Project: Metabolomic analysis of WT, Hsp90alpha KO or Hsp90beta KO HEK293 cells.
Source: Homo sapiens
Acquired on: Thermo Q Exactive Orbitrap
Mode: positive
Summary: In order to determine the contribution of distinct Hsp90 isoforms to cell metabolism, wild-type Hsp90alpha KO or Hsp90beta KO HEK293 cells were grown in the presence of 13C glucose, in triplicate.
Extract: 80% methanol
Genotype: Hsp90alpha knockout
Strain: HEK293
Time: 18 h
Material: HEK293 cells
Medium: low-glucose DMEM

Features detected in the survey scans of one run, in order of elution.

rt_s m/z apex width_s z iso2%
1011 108.057 3.0e4 121 - -
1013 118.123 7.1e4 317 - -
1015 132.077 4.4e4 8 - -
1017 583.976 3.1e4 27 - -
1018 75.100 4.8e4 244 - -
1019 195.123 7.7e4 330 - -
1020 236.113 5.9e4 248 - -
1020 151.087 4.7e4 323 - -
1020 382.014 3.5e4 22 - -
1020 146.154 3.3e4 302 - -
1020 171.102 2.9e4 295 - -
1022 81.053 5.9e4 222 - -
1022 132.077 5.6e4 9 - -
1022 322.096 5.0e4 9 - -
1022 555.146 4.6e4 15 - -
1022 113.107 4.1e4 229 - -
1022 465.021 3.5e4 24 - -
1022 326.090 3.5e4 14 - -
1023 687.110 2.7e5 14 1 15
1023 194.045 1.4e5 15 1 -
1023 329.005 1.2e5 362 - -
1023 286.055 9.7e4 15 - -
1023 212.055 9.0e4 15 - -
1023 428.037 7.6e4 22 - -
1023 215.157 6.4e4 338 - -
1023 709.092 6.0e4 16 1 -
1023 667.104 4.7e4 13 - -
1023 785.086 4.5e4 15 - -
1023 423.032 3.6e4 19 - -
1023 787.062 3.3e4 14 - -
1023 986.197 3.0e4 9 - -
1024 660.172 2.3e5 11 1 16
1024 339.103 1.8e5 13 1 -
1024 360.032 1.6e5 14 1 -
1024 276.071 1.6e5 15 1 -
1024 406.055 1.3e5 18 - -
1024 188.176 9.4e4 104 - -
1024 110.060 6.3e4 332 - -
1024 188.128 4.4e4 253 - -
1024 689.085 4.3e4 13 - -
1024 711.068 3.3e4 13 - -
1024 73.902 3.3e4 8 - -
1024 535.077 3.1e4 16 - -
1024 279.159 3.0e4 311 - -
1025 388.022 1.7e5 24 1 -
1025 391.284 1.4e5 377 - -
1025 327.008 1.2e5 381 - -
1025 258.061 8.1e4 15 - -
1025 181.163 4.5e4 290 - -
1025 186.112 3.4e4 307 - -
1025 169.097 3.2e4 51 - -
1025 442.023 2.9e4 18 - -
1027 174.160 6.5e4 356 - -
1027 401.050 5.0e4 18 - -
1027 807.068 3.8e4 18 - -
1027 464.004 3.7e4 18 - -
1027 103.125 3.6e4 164 - -
1028 464.018 2.4e5 26 - -
1028 116.143 6.9e4 327 - -
1028 153.066 5.6e4 323 - -
1028 142.086 4.8e4 324 - -
1028 304.248 3.9e4 242 - -
1028 465.993 3.2e4 23 - -
1029 486.000 8.9e4 28 - -
1029 139.087 6.1e4 326 - -
1029 410.004 4.1e4 27 - -
1030 130.154 2.9e4 105 - -
1032 136.076 9.5e4 366 - -
1032 138.086 4.1e4 325 - -
1032 507.981 3.7e4 27 - -
1033 131.162 3.4e5 384 - -
1033 132.077 4.4e4 18 - -
1034 122.096 3.8e5 347 - -
1034 96.044 1.2e5 368 - -
1034 203.060 8.4e4 105 - -
1034 217.107 4.6e4 224 - -
1034 174.112 3.7e4 296 - -
1037 107.070 8.1e4 364 - -
1037 158.037 6.7e4 354 - -
1037 204.045 5.4e4 145 - -
1037 211.096 3.4e4 319 - -
1040 117.102 5.5e4 321 - -
1041 151.096 1.4e5 369 - -
1042 456.858 3.7e4 20 - -
1042 145.133 3.5e4 218 - -
1044 240.925 8.8e4 21 - -
1044 168.123 6.6e4 306 - -
1044 102.131 4.6e4 15 - -
1044 236.998 3.5e4 20 - -
1045 162.034 4.8e4 134 - -
1045 109.076 3.6e4 219 - -
1045 182.982 3.1e4 25 - -
1045 146.117 2.9e4 302 - -
1046 180.904 3.2e4 18 - -
1046 222.000 3.0e4 121 - -
1046 80.948 2.9e4 21 - -
1048 284.888 5.3e4 17 - -
1048 168.946 5.0e4 17 - -
1048 382.865 4.7e4 17 - -
1048 376.892 2.9e4 18 - -
1049 186.034 2.8e5 155 - -
1049 227.060 2.3e5 182 - -
1049 262.907 2.3e5 18 - -
1049 89.071 1.8e5 376 - -
1049 104.992 1.0e5 23 - -
1049 222.005 5.9e4 25 - -
1049 524.118 4.8e4 8 - -
1049 204.922 4.3e4 17 - -
1049 244.896 3.9e4 17 - -
1049 234.133 3.8e4 306 - -
1049 158.922 3.3e4 21 - -
1049 339.970 3.1e4 22 - -
1049 186.995 3.0e4 17 - -
1049 198.001 3.0e4 94 - -
1173 123.079 2.7e5 6 1 -
1173 81.045 1.1e5 6 - -
1173 165.051 1.0e5 7 1 -
1173 158.012 5.6e4 4 - -
1173 180.978 4.3e4 4 - -
1173 241.049 3.9e4 8 - -
1173 158.154 3.8e4 7 - -
1173 84.081 3.6e4 7 - -
1173 222.005 3.4e4 4 - -
1181 125.090 8.1e4 8 - -
1181 114.091 4.5e4 11 - -
1181 200.023 4.1e4 7 - -
1181 137.082 3.8e4 11 - -
1181 158.996 3.1e4 6 - -
1182 140.002 2.7e5 6 1 -
1182 102.055 1.2e5 4 1 -
1182 130.159 4.9e4 14 - -
1182 322.077 3.8e4 7 1 13
1182 124.024 3.6e4 4 1 27
1182 142.948 3.4e4 6 - -
1182 176.961 3.2e4 14 - -
1190 102.055 1.9e5 7 - -
1190 81.045 1.4e5 8 - -
1190 100.063 6.3e4 14 - -
1190 87.092 3.9e4 8 - -
1190 82.053 3.0e4 12 - -
1193 308.091 6.6e4 20 1 -
1193 142.948 5.0e4 6 - -
1199 219.135 6.5e4 15 - -
1200 84.081 3.8e5 13 - -
1200 158.154 3.7e5 15 1 -
1200 134.071 3.4e5 15 - -
1200 153.077 3.3e5 16 - -
1200 107.060 3.0e5 7 - -
1200 136.087 2.8e5 15 1 24
1200 195.135 2.4e5 15 - -
1200 99.075 1.8e5 5 - -
1200 140.058 1.7e5 5 - -
1200 164.118 1.7e5 15 - -
1200 141.091 1.6e5 16 - -
1200 403.232 1.6e5 16 1 -
1200 137.094 1.6e5 10 - -
1200 170.096 1.5e5 15 - -
1200 141.066 1.5e5 8 - -
1200 171.149 1.4e5 15 - -
1200 239.113 1.3e5 15 - -
1200 136.076 1.2e5 8 - -
1200 150.079 1.2e5 4 - -
1200 165.077 1.1e5 15 - -
1200 127.111 1.1e5 16 - -
1200 108.055 9.7e4 15 - -
1200 238.129 9.5e4 17 - -
1200 129.091 9.3e4 16 - -
1200 139.050 9.0e4 16 - -
1200 141.085 8.6e4 13 - -
1200 127.050 8.5e4 9 - -
1200 132.055 8.3e4 8 - -
1200 169.085 7.9e4 13 - -
1200 259.190 7.7e4 15 - -
1200 329.004 7.1e4 15 - -
1200 327.008 6.8e4 15 - -
1200 214.089 6.8e4 8 - -
1200 221.103 6.6e4 8 - -
1200 136.050 6.6e4 17 - -
1200 127.075 6.2e4 13 - -
1200 220.119 6.0e4 15 - -
1200 144.040 5.9e4 4 - -
1200 142.050 5.7e4 16 - -
1200 156.065 5.6e4 5 - -
1200 155.106 5.2e4 10 - -
1200 262.129 5.2e4 13 - -
1200 142.122 5.1e4 16 - -
1200 157.122 5.1e4 16 - -
1200 140.070 5.0e4 16 - -
1200 107.070 4.8e4 7 - -
1200 131.053 4.8e4 10 - -
1200 194.116 4.8e4 7 - -
1200 170.081 4.6e4 16 - -
1200 159.113 4.5e4 16 - -
1200 147.079 4.5e4 16 - -
1200 243.135 4.5e4 13 - -
1200 157.086 4.3e4 15 - -
1200 197.153 4.3e4 12 - -
1200 130.122 4.1e4 7 - -
1200 201.066 3.8e4 16 - -
1200 128.034 3.7e4 17 - -
